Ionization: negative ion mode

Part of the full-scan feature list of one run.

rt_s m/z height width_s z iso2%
231 607.171 8.5e1 4 - -
231 221.088 8.2e1 4 - -
231 179.074 7.6e1 3 - -
231 367.112 7.2e1 3 - -
231 530.041 5.1e2 5 - -
231 551.182 3.6e2 5 1 -
231 531.046 3.1e2 5 - -
231 533.049 8.2e1 4 - -
231 485.048 7.9e1 4 - -
233 431.199 1.1e2 3 - -
233 581.188 7.4e1 5 - -
233 593.158 3.5e2 4 1 -
234 232.078 2.6e2 3 - -
235 549.089 1.5e2 7 - -
236 478.066 1.7e3 3 - -
236 479.069 1.3e3 3 1 37
236 509.062 3.7e2 5 - -
236 575.989 2.4e2 3 1 -
236 493.064 1.9e2 3 1 22
236 1008.049 1.0e2 3 - -
237 506.127 2.1e2 4 - -
237 873.165 1.7e2 5 1 -
237 511.068 1.1e2 4 - -
237 861.184 9.2e1 5 1 -
237 875.184 8.5e1 3 1 -
237 483.069 7.5e1 5 - -
237 506.123 2.5e2 4 - -
238 389.131 3.0e2 3 - -
238 577.162 7.8e1 3 - -
239 223.066 3.2e2 4 1 -
239 484.042 1.7e2 3 - -
239 1233.285 1.2e2 3 1 37
239 755.203 8.1e3 3 1 10
239 385.115 1.4e3 3 1 -
239 609.152 3.9e2 2 1 10
239 205.054 3.3e2 4 - -
239 808.118 2.1e2 4 1 -
239 853.179 1.8e2 4 - -
239 854.148 1.8e2 4 - -
239 855.145 1.6e2 4 - -
239 247.067 1.3e2 3 - -
240 681.246 4.3e2 3 1 -
240 519.193 3.7e2 3 - -
240 357.142 9.0e1 4 - -
241 667.194 1.6e2 4 1 -
242 431.198 6.2e2 3 1 -
242 484.109 1.6e2 4 - -
242 385.191 4.2e2 3 - -
242 352.111 9.1e1 3 - -
242 223.138 8.1e1 2 - -
243 389.132 1.7e2 4 - -
243 369.089 3.1e2 2 1 -
244 785.219 1.4e2 4 - -
248 533.167 8.4e1 3 - -
249 551.182 8.0e1 7 - -
250 1341.358 2.7e2 4 1 28
250 825.253 2.3e2 4 1 14
250 648.166 2.3e2 3 2 -
251 460.137 2.0e2 4 - -
251 352.108 1.7e2 3 - -
251 130.089 2.8e2 3 1 -
251 172.100 2.2e2 3 - -
252 513.218 9.4e1 3 - -
253 659.129 1.3e2 3 - -
254 635.273 7.2e1 4 - -
256 692.076 1.2e2 5 - -
256 593.152 2.8e3 4 1 8
256 693.084 9.8e1 6 - -
256 646.065 8.4e1 3 - -
257 322.100 2.3e2 3 1 -
257 696.159 1.6e2 3 - -
257 697.163 1.4e2 2 - -
257 915.290 1.1e2 3 - -
257 402.096 8.3e1 3 - -
257 968.202 8.2e1 3 1 -
258 420.042 2.2e2 5 1 -
258 235.123 1.7e2 3 - -
259 581.199 1.0e2 4 - -
262 739.221 1.0e2 3 - -
263 753.230 4.8e2 3 1 14
264 697.204 7.4e1 4 - -
266 402.096 1.4e2 4 - -
267 739.216 1.2e2 4 1 -
267 419.139 7.8e1 2 - -
271 480.069 1.5e3 4 1 18
271 575.988 2.7e2 4 1 -
271 525.061 7.2e1 5 - -
272 446.046 1.9e3 3 - -
272 478.066 1.8e3 4 - -
272 447.055 1.4e3 4 - -
272 479.068 1.4e3 4 - -
272 955.144 2.0e2 3 - -
272 1008.061 1.8e2 3 - -
272 1011.061 1.0e2 3 - -
272 557.024 9.8e1 4 - -
272 977.127 9.5e1 2 - -
272 548.001 8.0e1 3 - -
272 448.065 8.4e2 3 1 13
272 509.060 2.8e2 4 1 23
272 543.067 1.3e2 4 1 -
273 464.078 1.5e2 4 1 -
274 916.183 7.6e1 4 - -
274 431.198 6.6e2 3 1 -
274 530.116 2.4e2 4 - -
274 485.116 8.8e1 3 - -
275 581.190 8.8e1 6 - -
276 753.234 1.2e2 4 - -
277 630.073 8.3e1 4 - -
277 578.165 3.0e3 4 1 6
277 676.080 4.9e2 4 - -
277 1155.331 4.9e2 3 1 25
277 677.086 4.5e2 4 1 22
277 640.159 1.3e2 4 - -
278 431.107 8.7e1 3 - -
278 1209.251 7.3e1 3 - -
278 635.281 1.6e2 3 1 -
279 651.270 1.4e2 3 - -
280 565.196 2.6e2 5 1 -
280 385.119 9.5e1 4 - -
282 521.208 2.3e2 3 1 -
282 359.155 1.0e2 3 - -
283 329.142 1.5e2 2 1 -
285 454.025 1.3e2 3 - -
288 533.171 2.5e2 4 1 -
288 353.111 1.0e2 4 1 -
289 341.110 1.3e2 4 1 -
289 753.228 1.0e2 5 1 -
290 389.129 2.0e2 4 - -
293 510.199 1.5e2 4 1 -
293 505.142 9.7e1 3 - -
293 484.998 7.7e1 6 - -
294 800.112 1.2e2 4 - -
294 505.135 1.0e2 4 - -
294 421.998 9.6e1 8 - -
294 732.067 3.1e3 4 1 20
294 703.115 7.4e2 5 1 -
294 179.073 4.7e2 5 - -
294 309.106 1.2e2 4 - -
294 163.043 1.1e2 4 - -
294 147.047 1.0e2 4 - -
294 801.104 9.1e1 4 - -
295 223.043 2.3e3 2 - -
295 339.076 1.4e3 3 1 -
295 164.045 9.8e2 4 - -
295 224.069 9.0e2 5 - -
295 679.154 8.8e2 4 1 9
295 223.420 7.7e2 3 - -
295 208.039 5.7e2 4 - -
295 439.001 5.4e2 4 1 12
295 223.519 4.4e2 3 - -
295 115.005 3.9e2 4 - -
295 222.057 2.6e2 4 - -
295 225.065 2.0e2 3 - -
295 149.027 2.0e2 4 - -
295 1073.158 2.0e2 3 1 -
295 737.075 1.5e2 4 1 -
295 728.072 1.4e2 5 1 -
295 711.149 1.3e2 4 - -
295 1070.131 1.3e2 3 1 -
295 800.117 1.3e2 4 - -
295 338.071 1.1e2 5 - -
295 1057.187 8.6e1 3 - -
295 166.067 8.3e1 3 - -
295 748.056 7.8e1 4 - -
295 1041.205 7.5e1 4 - -
295 1466.153 7.5e1 3 1 -
295 677.137 3.4e3 4 1 -
295 133.016 8.1e2 4 1 2
295 427.108 5.7e2 4 1 -
295 731.062 4.6e2 5 - -
295 701.135 3.8e2 4 - -
295 517.140 2.6e2 5 1 -
295 401.130 2.1e2 4 1 -
295 165.056 1.9e2 4 - -
295 561.129 1.7e2 5 - -
295 717.106 1.4e2 4 - -
295 445.119 1.3e2 4 - -
295 649.183 1.3e2 4 1 12
295 1070.144 1.2e2 4 - -
295 695.154 9.9e1 5 - -
295 239.061 7.8e1 5 - -
295 180.081 7.3e1 4 - -
296 730.059 5.5e2 8 - -
296 209.046 8.7e1 5 - -
296 178.067 7.2e1 8 - -
296 695.146 8.6e1 6 - -
297 484.000 3.0e2 6 - -
297 456.007 1.4e2 7 - -
297 395.013 7.5e1 6 - -
298 577.161 1.6e2 4 1 -
299 533.167 1.2e2 3 - -
299 223.056 1.3e3 3 - -
300 445.126 7.3e1 4 - -
303 447.094 7.3e1 4 - -
304 357.139 1.8e2 4 - -
304 519.189 9.9e1 5 - -
308 469.213 2.0e2 3 1 -
312 439.169 9.1e1 4 - -
312 235.102 8.9e1 4 - -
318 464.096 4.6e2 4 1 10
318 462.091 2.3e3 5 - -
318 463.101 5.3e2 4 - -
318 561.017 7.2e1 3 - -
319 478.090 9.6e2 5 1 19
320 419.139 1.1e2 4 - -
321 439.164 9.8e1 3 1 -
321 235.103 8.5e1 5 - -
322 757.245 7.2e1 4 - -
326 500.159 1.1e2 5 - -
327 591.170 3.4e3 4 1 11
327 736.099 2.4e2 4 1 -
327 691.100 1.9e2 5 1 36
327 223.065 7.6e1 5 - -
343 543.176 1.0e2 5 1 -
344 508.103 9.0e1 3 - -
346 591.172 2.3e3 5 1 11
346 736.097 2.6e2 4 - -
346 691.099 1.1e2 3 1 45
346 223.068 9.3e1 3 - -
346 367.108 1.2e2 5 1 -
346 223.064 7.6e1 5 - -
347 737.107 7.8e1 7 - -
361 476.087 4.5e3 4 - -
361 477.107 2.0e3 5 - -
361 478.109 1.8e3 6 - -
361 492.104 1.7e3 7 1 21
361 479.120 3.5e2 6 - -
361 575.031 3.5e2 6 - -
361 476.638 1.1e2 3 - -
361 953.236 1.0e2 4 - -
362 480.111 1.6e2 6 1 -
362 547.042 8.2e1 3 - -
362 529.029 7.8e1 4 - -
362 591.026 7.7e1 3 - -
362 353.102 7.3e1 5 - -
372 591.176 3.8e2 11 1 10
379 519.322 1.0e2 7 - -
383 640.111 7.7e1 7 1 -
409 444.140 8.7e1 10 - -
414 213.969 1.3e2 8 - -
480 563.108 7.2e1 5 - -
539 530.093 4.1e2 13 1 10
541 531.098 9.8e1 22 - -
604 675.369 9.3e1 4 - -
663 115.924 9.5e1 127 - -
748 100.935 7.3e1 54 - -
805 485.290 9.7e1 13 - -
876 339.239 7.2e1 8 - -
880 144.927 7.7e1 44 - -
903 741.471 7.2e1 6 - -
906 619.263 1.1e2 7 1 -
914 116.928 4.5e2 164 - -
914 395.265 2.4e2 6 - -
918 117.931 1.1e2 88 - -
921 759.476 1.4e2 4 1 -
922 591.271 8.8e1 3 - -
927 144.927 7.4e1 80 - -
935 479.380 1.4e2 13 - -
939 381.288 9.8e1 4 - -
940 381.283 8.7e1 7 - -
941 627.450 1.5e2 12 - -
950 355.164 7.4e1 6 - -
951 199.856 1.2e2 79 - -
952 409.279 1.3e2 3 1 -
954 465.341 8.1e1 15 - -
955 1120.882 8.7e1 11 - -
955 965.814 7.8e1 8 - -
958 453.343 1.3e2 5 1 -
960 465.348 7.6e1 17 - -
963 409.281 1.3e2 3 1 -
969 965.802 8.7e1 4 - -
973 481.342 2.0e2 5 - -
974 451.344 9.4e1 13 - -
975 200.862 1.7e2 57 - -
976 1133.866 8.9e1 19 - -
976 655.517 1.8e2 12 1 -
977 451.332 8.3e1 3 - -
979 199.855 9.4e1 6 - -
979 627.448 8.6e1 12 - -
982 605.283 1.1e3 3 1 -
982 637.271 2.2e2 3 1 -
982 653.274 1.9e2 5 1 41
982 636.264 1.1e2 4 - -
982 685.263 7.5e1 5 - -
982 685.523 2.3e2 10 - -
982 653.266 2.2e2 5 1 37
982 669.259 1.2e2 5 1 -
982 465.342 8.7e1 6 - -
983 671.268 8.0e1 4 - -
984 683.514 1.5e3 12 1 -
985 953.561 4.3e2 4 1 20
985 907.560 1.1e2 4 - -
985 881.500 9.4e1 4 1 -
985 841.476 8.1e1 3 - -
987 423.335 2.3e2 5 - -
987 495.322 1.5e2 4 - -
993 966.820 8.9e1 12 - -
994 613.475 1.2e2 6 - -
994 575.449 9.0e1 8 - -
995 613.466 1.4e2 10 1 -
995 572.434 3.1e3 15 1 -
996 451.322 2.4e3 5 - -
996 452.332 9.7e2 5 1 -
997 711.511 1.3e2 9 1 -
998 467.359 2.4e2 6 1 -
1000 685.512 7.6e1 9 - -
1002 845.620 9.0e1 28 - -
1002 465.350 1.3e2 3 - -
1005 951.789 1.3e2 14 - -
1006 200.861 7.4e1 4 - -
1011 1047.793 7.9e1 11 - -
1012 901.685 6.7e2 23 1 31
1012 465.346 1.8e2 17 1 -
1012 888.704 1.7e2 26 1 -
1012 671.511 1.0e2 4 1 -
1012 981.803 1.0e2 13 - -
1012 805.629 8.2e1 8 - -
1013 998.810 8.4e1 10 - -
1014 669.519 1.1e2 17 1 -
1014 697.519 1.9e2 10 - -
1015 1122.882 1.4e2 18 - -
1015 437.347 1.2e3 4 1 -
1020 719.445 1.3e3 4 1 -
1020 745.499 4.6e2 4 1 -
1020 747.516 8.6e1 5 - -
1020 791.500 6.9e3 4 1 14
1020 679.413 9.4e2 4 1 14
1020 685.390 6.2e2 4 1 12
1020 720.447 5.5e2 3 - -
1020 639.386 2.2e2 5 - -
1020 808.500 1.7e2 5 1 -
1021 781.474 1.0e2 4 1 -
1021 653.377 8.3e1 2 - -
1021 655.380 7.5e1 3 - -
1021 571.386 1.6e2 4 - -
1021 112.989 1.4e2 97 - -
1022 1108.877 7.6e1 5 - -
1022 985.814 7.6e1 23 1 57
1022 789.576 7.5e1 5 - -
1022 115.919 5.1e2 175 - -
1022 887.700 2.4e2 28 - -
1022 669.513 1.9e2 5 - -
1022 1091.855 1.6e2 15 1 39
1022 452.336 1.6e2 3 - -
1022 1147.871 1.5e2 18 1 67
1022 1033.786 1.1e2 16 1 66
1022 805.628 1.0e2 34 - -
1022 685.527 7.8e1 5 - -
1022 627.454 7.7e1 6 1 -
1022 904.695 7.3e1 5 - -
1023 1133.867 7.6e2 45 1 46
1023 979.793 5.1e2 48 1 28
1023 965.808 4.6e2 48 1 31
1023 981.596 3.6e2 5 1 25
1023 573.444 3.3e2 5 1 -
1023 1122.888 2.3e2 26 1 -
1023 951.791 2.3e2 48 1 -
1023 669.523 1.9e2 10 - -
1023 915.695 1.8e2 12 1 41
1023 997.820 1.7e2 13 1 57
1023 815.607 1.6e2 3 - -
1023 1047.796 1.5e2 19 1 49
1023 873.690 1.3e2 13 1 -
1023 698.508 1.2e2 3 - -
1023 1089.840 1.2e2 40 1 -
1023 816.623 1.0e2 3 - -
1023 1161.894 8.4e1 7 - -
1023 1103.851 8.4e1 9 1 -
1023 889.698 8.3e1 8 - -
1023 725.532 7.9e1 4 - -
1023 1117.868 7.5e1 9 1 -
1023 100.935 2.9e2 169 - -
1023 585.368 2.7e2 3 - -
1023 997.810 1.8e2 32 1 -
1023 952.792 1.6e2 5 - -
1023 565.271 1.4e2 3 1 -
1023 929.700 7.9e1 19 1 -
1023 1063.811 7.5e1 16 - -
1024 466.342 1.9e3 4 1 -
1024 935.598 9.2e1 5 - -
1024 117.929 7.6e1 86 - -
1024 1117.852 7.5e1 25 1 -
1024 998.805 1.1e2 5 - -
1024 816.612 9.1e1 7 - -
1025 479.323 1.2e3 3 1 -
1025 909.532 7.5e1 7 - -
1026 481.338 1.2e2 6 - -
1027 699.511 3.4e2 6 1 16
1027 677.429 1.1e2 3 - -
1028 697.521 3.5e2 9 - -
1028 859.603 1.2e2 9 - -
1029 698.522 2.1e2 8 - -
1030 571.387 1.5e2 4 - -
1031 481.341 1.5e2 4 1 -
1032 481.336 1.4e2 6 - -
1032 467.351 8.5e1 3 - -
1032 451.355 1.4e3 3 1 9
1032 599.385 1.2e2 4 1 -
1034 999.815 7.3e1 13 1 -
1036 479.346 4.0e2 4 - -
